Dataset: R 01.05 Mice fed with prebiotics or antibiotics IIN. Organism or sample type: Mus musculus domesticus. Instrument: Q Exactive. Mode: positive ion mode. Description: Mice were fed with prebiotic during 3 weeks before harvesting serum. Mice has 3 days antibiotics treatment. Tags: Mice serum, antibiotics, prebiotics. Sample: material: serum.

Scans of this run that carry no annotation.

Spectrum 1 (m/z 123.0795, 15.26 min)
m/z rel_int
103.8991 0.18
83.0610 0.74
82.0657 0.27
82.0533 1.00

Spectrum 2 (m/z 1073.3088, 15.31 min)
m/z rel_int
445.1215 0.08
372.1017 0.09
371.1031 0.10
359.0291 0.13
356.0683 0.06
355.0704 0.10
300.0620 0.06
299.0623 0.15
286.0098 0.06
285.0101 0.19
283.0313 0.07
268.9795 0.08
266.9998 0.05
225.0427 0.13
223.0643 0.04
167.0557 0.14
149.0447 0.06
114.0738 0.30
92.0575 0.05
91.0581 1.00
79.0217 0.04
73.0476 0.28

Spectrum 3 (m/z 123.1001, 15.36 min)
m/z rel_int
123.1003 1.00
83.0609 0.02
82.0658 0.01
82.0533 0.03

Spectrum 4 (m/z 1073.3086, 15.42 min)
m/z rel_int
606.0844 0.04
446.1221 0.06
445.1209 0.08
390.3865 0.05
371.0999 0.13
360.0278 0.06
359.0285 0.15
355.0689 0.11
303.0182 0.05
300.0599 0.06
299.0614 0.20
286.0097 0.06
285.0096 0.21
283.0292 0.05
268.9788 0.07
225.0434 0.15
167.0562 0.11
114.0739 0.24
91.0580 1.00
73.0477 0.26
68.8885 0.08
62.9904 0.05

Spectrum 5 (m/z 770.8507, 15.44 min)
m/z rel_int
634.8790 0.08
566.8872 0.04
498.9021 0.10
226.9516 0.48
158.9642 0.31
90.9773 1.00

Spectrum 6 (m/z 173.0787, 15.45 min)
m/z rel_int
173.0786 1.00
145.0972 0.04
132.0811 0.10
96.9145 0.04
90.9772 0.66

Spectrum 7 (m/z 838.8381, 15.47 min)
m/z rel_int
702.8605 0.07
566.8903 0.04
430.9120 0.04
226.9518 0.66
158.9642 0.37
90.9773 1.00

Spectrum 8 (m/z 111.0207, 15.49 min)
m/z rel_int
99.1026 0.32
70.0735 0.37
70.0659 1.00
68.0661 0.91

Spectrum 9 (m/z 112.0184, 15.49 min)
m/z rel_int
83.0863 1.00
70.0660 0.25
55.0551 0.64

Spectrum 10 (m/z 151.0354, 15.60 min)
m/z rel_int
151.0354 0.04
139.9881 0.07
138.9802 0.28
133.9748 0.33
128.0195 0.16
120.0257 0.03
116.9723 0.16
115.9645 1.00
113.9641 0.09
112.9672 0.07
111.0207 0.83
105.0037 0.04
100.0248 0.07
97.0101 0.38
88.0049 0.64
87.0047 0.03
86.9933 0.04
78.9996 0.06
57.9357 0.04

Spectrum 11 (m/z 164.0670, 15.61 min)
m/z rel_int
154.9906 0.03
141.0515 0.16
140.9727 0.38
123.0407 0.31
118.0353 0.32
117.9570 0.04
113.9643 0.13
100.0249 1.00
99.9468 0.04
82.0146 0.14
81.9362 0.07
72.9379 0.08

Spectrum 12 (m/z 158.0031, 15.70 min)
m/z rel_int
158.0030 0.04
153.9564 0.03
148.0187 0.18
146.9615 0.06
141.0184 0.04
135.9455 0.04
130.0082 0.14
128.9511 0.09
125.0029 1.00
120.0239 0.10
117.9601 0.07
112.1124 0.03
106.9925 0.49
97.0082 0.66
90.9484 0.04
78.9978 0.16
76.9337 0.04
72.9379 0.05
55.9353 0.29

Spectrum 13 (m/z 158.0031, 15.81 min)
m/z rel_int
153.9556 0.06
148.0186 0.11
146.9612 0.08
141.0186 0.03
135.9455 0.05
130.0082 0.08
128.9510 0.13
125.9613 0.04
125.0029 1.00
120.0243 0.06
117.9598 0.04
107.9511 0.04
106.9925 0.47
97.0082 0.67
90.9483 0.05
88.9690 0.03
78.9978 0.17
76.9338 0.04
72.9379 0.08
55.9353 0.52

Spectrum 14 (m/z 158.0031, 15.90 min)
m/z rel_int
153.9563 0.07
148.0189 0.09
146.9617 0.11
135.9455 0.09
130.0081 0.07
128.9511 0.18
125.9612 0.05
125.0029 1.00
120.0240 0.04
117.9599 0.05
115.9641 0.03
107.9511 0.04
106.9925 0.45
97.0082 0.60
90.9482 0.05
88.9691 0.05
78.9978 0.16
76.9337 0.04
72.9379 0.10
55.9353 0.59

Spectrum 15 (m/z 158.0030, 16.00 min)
m/z rel_int
158.0035 0.03
153.9561 0.09
148.0186 0.06
146.9616 0.16
141.0183 0.03
135.9456 0.13
130.0085 0.05
128.9510 0.22
125.9617 0.07
125.0029 1.00
120.0240 0.04
117.9598 0.07
107.9510 0.04
106.9924 0.46
97.0082 0.63
90.9483 0.08
88.9689 0.06
78.9978 0.17
76.9337 0.04
74.9382 0.03
72.9380 0.14
55.9353 0.82

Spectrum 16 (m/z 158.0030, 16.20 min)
m/z rel_int
153.9560 0.09
148.0186 0.03
146.9615 0.17
141.0183 0.04
135.9455 0.15
128.9510 0.24
125.9612 0.06
125.0028 1.00
117.9599 0.05
111.9689 0.04
107.9511 0.05
106.9924 0.48
97.0082 0.66
90.9484 0.09
88.9690 0.06
78.9977 0.15
72.9379 0.18
71.9300 0.04
55.9353 0.80

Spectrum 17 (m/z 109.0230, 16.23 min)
m/z rel_int
106.9629 0.04
96.0327 0.03
96.0099 0.13
90.9484 0.23
88.9529 0.07
87.0047 1.00
86.0071 0.33
77.9995 0.10
72.9379 0.60
71.9412 0.03
71.9300 0.05
70.9426 0.17
67.0548 0.04
65.0731 0.04
55.9352 0.13
53.9400 0.05

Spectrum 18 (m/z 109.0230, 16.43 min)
m/z rel_int
96.0101 0.15
95.0123 0.06
90.9482 0.26
88.9528 0.09
87.0047 1.00
86.0070 0.32
81.0703 0.05
81.0339 0.03
77.9996 0.05
72.9379 0.51
71.9410 0.05
71.9300 0.03
70.9425 0.13
67.0549 0.10
55.9353 0.13

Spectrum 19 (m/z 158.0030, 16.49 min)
m/z rel_int
153.9561 0.07
146.9614 0.16
141.0184 0.04
135.9455 0.11
129.9791 0.04
128.9510 0.19
125.9613 0.05
125.0028 1.00
111.9687 0.12
107.9509 0.04
106.9925 0.45
97.0082 0.65
90.9484 0.08
88.9691 0.06
88.9531 0.03
78.9977 0.16
72.9379 0.13
70.9587 0.03
70.9426 0.08
55.9353 0.70
53.0394 0.04

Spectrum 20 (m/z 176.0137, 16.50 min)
m/z rel_int
176.0136 0.13
158.9612 0.06
158.0030 0.28
153.9558 0.12
146.9614 0.29
135.9453 0.18
128.9509 0.37
125.9617 0.06
125.0028 1.00
107.9510 0.07
106.9924 0.56
102.0557 0.05
97.0082 0.52
90.9483 0.07
88.9691 0.12
78.9977 0.10
72.9379 0.11
70.9587 0.04
55.9353 0.55

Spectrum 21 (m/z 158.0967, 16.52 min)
m/z rel_int
158.0966 0.59
153.9561 0.10
146.9614 0.20
141.0183 0.06
135.9455 0.15
129.9792 0.04
128.9510 0.29
125.9614 0.07
125.0028 1.00
117.9597 0.04
111.9688 0.11
107.9508 0.06
106.9924 0.47
97.0082 0.65
90.9483 0.09
88.9690 0.09
78.9977 0.13
72.9379 0.16
71.9300 0.04
70.9425 0.06
55.9353 0.86
53.0394 0.04

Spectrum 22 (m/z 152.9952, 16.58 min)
m/z rel_int
130.0168 0.04
129.9792 0.42
125.0027 0.05
111.9688 0.96
111.0449 0.03
109.1011 0.04
107.0860 0.04
107.0494 0.04
106.9633 0.05
102.0223 0.04
97.0083 0.09
93.0704 0.05
88.9530 0.33
79.0548 0.05
70.9426 1.00
69.0706 0.03
55.9353 0.03

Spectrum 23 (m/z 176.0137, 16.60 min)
m/z rel_int
176.0135 0.14
158.9617 0.07
158.0029 0.24
153.9556 0.09
148.0190 0.03
146.9615 0.21
135.9455 0.16
128.9510 0.30
125.9613 0.08
125.0028 1.00
107.9508 0.05
106.9924 0.50
102.0555 0.03
97.0082 0.48
90.9483 0.05
88.9692 0.08
78.9978 0.10
72.9380 0.08
70.9586 0.04
55.9353 0.48

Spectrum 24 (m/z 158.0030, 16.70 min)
m/z rel_int
153.9560 0.05
146.9615 0.11
135.9454 0.09
129.9790 0.05
128.9511 0.14
125.9612 0.03
125.0028 1.00
111.9688 0.15
107.9509 0.03
106.9924 0.48
97.0082 0.61
90.9482 0.07
88.9689 0.04
88.9531 0.04
78.9977 0.15
72.9379 0.11
70.9426 0.10
55.9353 0.50
54.9477 0.04
53.0395 0.06

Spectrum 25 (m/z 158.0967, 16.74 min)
m/z rel_int
158.0966 0.56
153.9559 0.10
146.9614 0.17
141.0184 0.05
135.9455 0.14
129.9793 0.06
128.9510 0.24
125.9614 0.09
125.0028 1.00
111.9687 0.14
107.9507 0.06
106.9924 0.44
97.0082 0.65
95.0498 0.05
90.9483 0.09
88.9691 0.08
88.9530 0.04
78.9977 0.13
72.9379 0.14
70.9426 0.08
55.9353 0.80
54.9478 0.04

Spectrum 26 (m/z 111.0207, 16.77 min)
m/z rel_int
97.0101 1.00
90.9484 0.25
88.0050 0.75
87.0046 0.24
85.0869 0.23
83.0496 0.31
76.9353 0.22
73.9381 0.28
72.9380 0.53
70.9428 0.30
57.9358 0.22
56.9657 0.76
55.0551 0.65
51.0543 0.16

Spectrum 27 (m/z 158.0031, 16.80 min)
m/z rel_int
153.9561 0.06
146.9613 0.09
135.9454 0.08
129.9794 0.06
128.9510 0.14
125.9616 0.04
125.0028 1.00
111.9689 0.15
106.9924 0.43
97.0082 0.60
95.0498 0.03
90.9482 0.05
88.9690 0.03
88.9532 0.04
78.9977 0.15
72.9379 0.09
70.9426 0.09
55.9353 0.53
54.9478 0.06
53.0395 0.04

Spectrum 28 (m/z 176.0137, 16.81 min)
m/z rel_int
176.0139 0.11
158.9618 0.04
158.0030 0.25
153.9557 0.07
148.0184 0.03
146.9615 0.18
135.9455 0.15
128.9510 0.26
125.9614 0.06
125.0028 1.00
107.9510 0.04
106.9924 0.47
97.0082 0.46
90.9483 0.07
88.9691 0.10
78.9977 0.10
72.9380 0.06
55.9353 0.43

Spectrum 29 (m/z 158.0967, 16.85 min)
m/z rel_int
158.0966 0.54
153.9561 0.09
146.9615 0.15
141.0182 0.05
135.9454 0.13
129.9790 0.07
128.9510 0.19
125.9612 0.06
125.0028 1.00
111.9688 0.14
107.9510 0.05
106.9924 0.43
97.0082 0.61
90.9482 0.08
88.9690 0.05
88.9529 0.04
78.9977 0.11
72.9379 0.13
70.9425 0.09
55.9353 0.71
54.9478 0.04
53.0395 0.04

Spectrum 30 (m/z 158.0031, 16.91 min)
m/z rel_int
153.9562 0.07
146.9615 0.11
135.9455 0.09
129.9793 0.07
128.9510 0.15
125.9615 0.04
125.0028 1.00
111.9688 0.16
107.9511 0.05
106.9925 0.49
97.0082 0.64
95.0498 0.03
90.9483 0.06
88.9691 0.04
88.9530 0.05
78.9978 0.12
72.9379 0.09
70.9426 0.11
55.9353 0.52
54.9477 0.06
53.0394 0.06

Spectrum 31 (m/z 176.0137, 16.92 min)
m/z rel_int
176.0140 0.12
158.9617 0.05
158.0029 0.24
153.9562 0.10
146.9616 0.21
135.9455 0.14
128.9510 0.30
125.9616 0.07
125.0028 1.00
107.9512 0.04
106.9924 0.44
102.0556 0.03
97.0082 0.44
90.9484 0.07
88.9691 0.09
78.9976 0.09
72.9379 0.10
55.9353 0.47

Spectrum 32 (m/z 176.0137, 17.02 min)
m/z rel_int
176.0136 0.13
158.9615 0.04
158.0029 0.25
153.9557 0.09
148.0186 0.03
146.9615 0.23
135.9455 0.15
128.9510 0.29
125.9610 0.06
125.0028 1.00
107.9511 0.04
106.9924 0.46
102.0555 0.04
97.0082 0.42
90.9485 0.05
88.9692 0.08
78.9977 0.10
72.9379 0.08
55.9353 0.46

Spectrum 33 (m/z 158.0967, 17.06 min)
m/z rel_int
158.0966 0.52
153.9561 0.08
146.9616 0.17
141.0184 0.04
135.9454 0.12
129.9790 0.09
128.9510 0.22
125.9614 0.07
125.0028 1.00
111.9688 0.18
107.9506 0.05
106.9924 0.45
97.0082 0.62
90.9483 0.08
88.9691 0.06
88.9530 0.06
78.9977 0.12
72.9379 0.11
70.9426 0.10
55.9353 0.66
54.9478 0.05
53.0395 0.05

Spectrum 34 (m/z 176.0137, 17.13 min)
m/z rel_int
176.0138 0.12
158.9618 0.05
158.0030 0.25
153.9560 0.10
146.9615 0.22
135.9455 0.15
128.9510 0.30
125.9613 0.06
125.0028 1.00
107.9509 0.04
106.9924 0.44
102.0555 0.04
97.0082 0.47
90.9483 0.06
88.9691 0.09
78.9978 0.10
72.9379 0.07
55.9353 0.45

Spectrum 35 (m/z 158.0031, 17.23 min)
m/z rel_int
153.9561 0.04
146.9615 0.09
135.9453 0.08
129.9792 0.10
128.9510 0.15
125.9614 0.05
125.0028 1.00
111.9688 0.22
107.9509 0.03
106.9924 0.46
97.0082 0.59
95.0496 0.05
90.9483 0.05
88.9689 0.05
88.9531 0.07
78.9977 0.13
72.9380 0.09
70.9426 0.15
55.9353 0.47
54.9478 0.07
53.0395 0.05

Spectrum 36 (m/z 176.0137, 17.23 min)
m/z rel_int
176.0136 0.14
158.9616 0.05
158.0031 0.30
153.9556 0.09
146.9614 0.20
135.9457 0.15
128.9509 0.32
125.9614 0.07
125.0028 1.00
107.9510 0.05
106.9924 0.48
97.0082 0.50
90.9484 0.05
88.9690 0.10
78.9977 0.09
72.9378 0.08
55.9353 0.46

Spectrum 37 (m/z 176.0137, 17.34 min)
m/z rel_int
176.0138 0.11
158.9618 0.05
158.0032 0.24
153.9557 0.09
146.9615 0.24
135.9454 0.13
128.9510 0.29
125.9610 0.06
125.0028 1.00
107.9510 0.04
106.9924 0.49
97.0082 0.47
90.9483 0.05
88.9690 0.09
78.9978 0.10
72.9378 0.06
55.9353 0.43

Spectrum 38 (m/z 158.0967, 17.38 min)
m/z rel_int
158.0965 0.54
153.9560 0.08
146.9615 0.13
141.0183 0.05
135.9455 0.11
129.9792 0.10
128.9510 0.22
125.9612 0.05
125.0028 1.00
111.9688 0.25
106.9924 0.47
97.0082 0.63
95.0497 0.05
90.9482 0.07
88.9689 0.06
88.9530 0.08
78.9978 0.13
72.9379 0.11
70.9426 0.15
55.9353 0.60
54.9478 0.08
53.0395 0.06

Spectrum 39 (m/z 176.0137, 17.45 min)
m/z rel_int
176.0133 0.13
158.9617 0.05
158.0031 0.24
153.9557 0.10
146.9614 0.22
135.9457 0.18
128.9511 0.34
125.9613 0.07
125.0028 1.00
107.9512 0.04
106.9925 0.46
102.0556 0.04
97.0082 0.48
90.9482 0.08
88.9690 0.08
78.9978 0.11
72.9380 0.07
70.9587 0.03
55.9353 0.47

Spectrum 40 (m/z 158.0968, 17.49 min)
m/z rel_int
158.0966 0.56
153.9560 0.08
146.9616 0.13
135.9455 0.10
129.9791 0.09
128.9511 0.19
125.9613 0.06
125.0028 1.00
111.9688 0.22
107.9512 0.05
106.9924 0.41
97.0082 0.61
95.0498 0.04
90.9485 0.06
88.9689 0.04
88.9531 0.07
78.9977 0.12
72.9380 0.12
70.9426 0.14
55.9353 0.63
54.9478 0.06
53.0394 0.05

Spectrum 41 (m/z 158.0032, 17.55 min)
m/z rel_int
153.9564 0.04
146.9613 0.10
135.9455 0.08
129.9792 0.11
128.9510 0.15
125.0028 1.00
111.9688 0.27
107.9509 0.04
106.9924 0.46
97.0082 0.65
95.0498 0.06
90.9482 0.05
88.9689 0.05
88.9530 0.08
78.9978 0.13
72.9379 0.07
70.9426 0.17
55.9353 0.51
54.9477 0.08
53.0395 0.08

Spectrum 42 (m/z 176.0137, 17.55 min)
m/z rel_int
176.0138 0.13
158.9621 0.05
158.0032 0.27
153.9563 0.08
146.9615 0.21
135.9457 0.12
128.9510 0.32
125.9612 0.05
125.0028 1.00
107.9510 0.06
106.9924 0.46
102.0557 0.04
97.0082 0.43
90.9484 0.06
88.9690 0.09
78.9977 0.09
72.9378 0.07
55.9353 0.46

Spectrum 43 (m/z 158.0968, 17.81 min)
m/z rel_int
158.0966 0.56
153.9562 0.09
146.9616 0.13
135.9456 0.10
129.9793 0.11
128.9510 0.15
125.9613 0.05
125.0029 1.00
111.9688 0.24
107.9509 0.04
106.9924 0.47
97.0082 0.65
95.0498 0.06
90.9483 0.08
88.9689 0.05
88.9530 0.08
78.9977 0.11
72.9380 0.11
70.9426 0.15
55.9353 0.58
54.9477 0.08
53.0395 0.08

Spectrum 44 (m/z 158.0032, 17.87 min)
m/z rel_int
153.9562 0.03
146.9615 0.11
141.0007 0.03
135.9456 0.06
129.9792 0.11
128.9508 0.12
125.9613 0.04
125.0028 1.00
111.9688 0.26
106.9925 0.43
97.0082 0.66
95.0497 0.05
90.9483 0.04
88.9531 0.08
78.9977 0.11
72.9379 0.06
70.9426 0.14
55.9353 0.41
54.9478 0.08
53.0395 0.07

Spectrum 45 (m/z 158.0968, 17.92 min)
m/z rel_int
158.0966 0.63
153.9561 0.08
146.9614 0.13
135.9455 0.11
129.9793 0.12
128.9509 0.17
125.9611 0.07
125.0028 1.00
111.9688 0.24
107.9510 0.04
106.9924 0.49
97.0082 0.67
95.0498 0.05
90.9483 0.07
88.9690 0.05
88.9530 0.07
78.9978 0.11
72.9379 0.11
70.9426 0.16
55.9353 0.63
54.9478 0.08
53.0395 0.07

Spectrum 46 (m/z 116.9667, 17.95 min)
m/z rel_int
116.9665 1.00
99.0442 0.08
88.9528 0.08
80.9458 0.15
72.0453 0.27
69.0480 0.08
69.0448 0.07

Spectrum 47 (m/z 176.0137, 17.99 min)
m/z rel_int
176.0140 0.12
158.9616 0.04
158.0031 0.25
153.9561 0.09
146.9614 0.22
135.9454 0.14
128.9510 0.24
125.9613 0.04
125.0028 1.00
107.9510 0.05
106.9924 0.43
97.0081 0.47
90.9483 0.05
88.9690 0.10
78.9978 0.09
72.9378 0.06
55.9353 0.40
